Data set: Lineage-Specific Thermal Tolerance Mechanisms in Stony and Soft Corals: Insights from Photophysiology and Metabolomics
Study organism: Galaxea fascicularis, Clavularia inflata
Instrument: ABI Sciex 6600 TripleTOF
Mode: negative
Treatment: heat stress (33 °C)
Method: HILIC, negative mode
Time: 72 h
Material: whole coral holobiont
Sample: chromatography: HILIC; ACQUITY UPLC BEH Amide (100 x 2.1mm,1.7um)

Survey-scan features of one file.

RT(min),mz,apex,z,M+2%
4.07,76.970,4.3e3,-,-
4.07,60.993,1.9e3,-,-
4.07,339.902,1.8e3,-,-
4.08,116.930,5.7e3,-,-
4.08,202.053,3.1e3,-,-
4.08,194.905,2.9e3,-,-
4.08,467.133,2.6e3,-,-
4.08,560.875,2.0e3,-,-
4.09,220.082,8.3e3,-,-
4.09,467.129,2.7e3,-,-
4.10,119.034,2.7e3,-,-
4.11,283.077,3.4e4,1,-
4.11,256.058,2.2e4,1,36
4.11,431.226,7.5e3,1,-
4.11,248.187,2.3e3,-,-
4.13,1097.790,3.8e3,1,-
4.14,373.207,2.8e3,1,-
4.17,221.092,6.5e3,1,-
4.18,318.997,1.8e3,-,-
4.19,713.303,3.5e3,1,-
4.19,282.083,2.8e3,-,-
4.20,709.273,2.0e3,-,-
4.21,284.171,6.4e3,1,-
4.21,711.285,2.3e3,-,-
4.21,501.020,2.2e3,-,-
4.21,332.145,1.9e3,-,-
4.24,256.074,3.2e4,1,-
4.25,333.048,5.3e3,1,12
4.25,258.061,4.0e3,-,-
4.25,462.232,2.1e3,-,-
4.26,138.019,3.7e3,-,-
4.26,595.341,2.7e3,1,-
4.26,322.060,2.4e3,-,-
4.26,119.017,2.1e3,-,-
4.26,663.286,1.8e3,1,-
4.27,359.013,3.3e4,1,19
4.27,374.990,2.0e4,1,5
4.27,343.035,1.5e4,1,41
4.27,746.408,3.9e3,-,-
4.27,303.023,3.0e3,1,-
4.27,302.024,2.9e3,-,-
4.27,299.005,2.1e3,-,-
4.27,372.176,2.1e3,1,-
4.27,388.074,1.9e3,-,-
4.28,317.002,9.3e3,1,27
4.28,301.025,9.0e3,-,-
4.28,236.991,8.2e3,1,-
4.28,246.065,4.7e3,1,-
4.28,302.028,3.3e3,-,-
4.28,404.054,1.7e3,-,-
4.29,288.075,2.3e4,1,3
4.29,272.098,2.2e4,1,16
4.29,174.992,1.6e4,1,-
4.29,430.086,5.5e3,1,20
4.29,212.086,5.1e3,-,-
4.29,332.980,4.7e3,-,-
4.29,446.063,4.1e3,-,-
4.29,517.000,3.1e3,1,-
4.29,274.992,2.8e3,-,-
4.29,281.098,2.6e3,-,-
4.29,501.024,2.3e3,1,35
4.29,414.108,2.1e3,1,-
4.30,159.014,6.1e3,-,-
4.30,283.027,3.5e3,1,-
4.30,156.981,1.7e3,-,-
4.31,160.061,4.1e3,-,-
4.31,439.191,2.8e3,-,-
4.31,152.995,2.2e3,-,-
4.32,164.071,1.5e4,1,-
4.32,304.097,6.7e3,-,-
4.32,227.139,4.4e3,-,-
4.32,458.222,3.9e3,1,-
4.32,399.222,3.1e3,-,-
4.32,179.056,3.0e3,-,-
4.32,221.088,2.3e3,-,-
4.32,444.242,1.8e3,-,-
4.33,283.163,5.8e3,1,-
4.33,529.305,4.7e3,-,-
4.33,129.681,2.3e3,-,-
4.34,247.165,2.6e4,1,-
4.34,802.393,3.2e3,-,-
4.34,552.258,2.2e3,-,-
4.34,1137.654,2.0e3,1,-
4.36,1112.718,2.7e4,1,40
4.36,410.248,1.0e4,1,-
4.36,102.056,9.3e3,1,-
4.36,646.391,8.5e3,1,-
4.36,116.071,4.3e3,-,-
4.37,763.471,1.8e4,1,-
4.37,518.258,9.2e3,1,7
4.37,529.309,7.4e3,-,-
4.37,318.103,4.0e3,-,-
4.37,903.495,4.0e3,1,36
4.37,919.472,3.1e3,1,-
4.37,786.417,2.9e3,1,-
4.37,1020.574,2.5e3,-,-
4.37,1036.549,2.3e3,1,-
4.37,568.237,2.1e3,-,-
4.37,1153.629,2.0e3,1,-
4.38,597.322,6.3e3,1,10
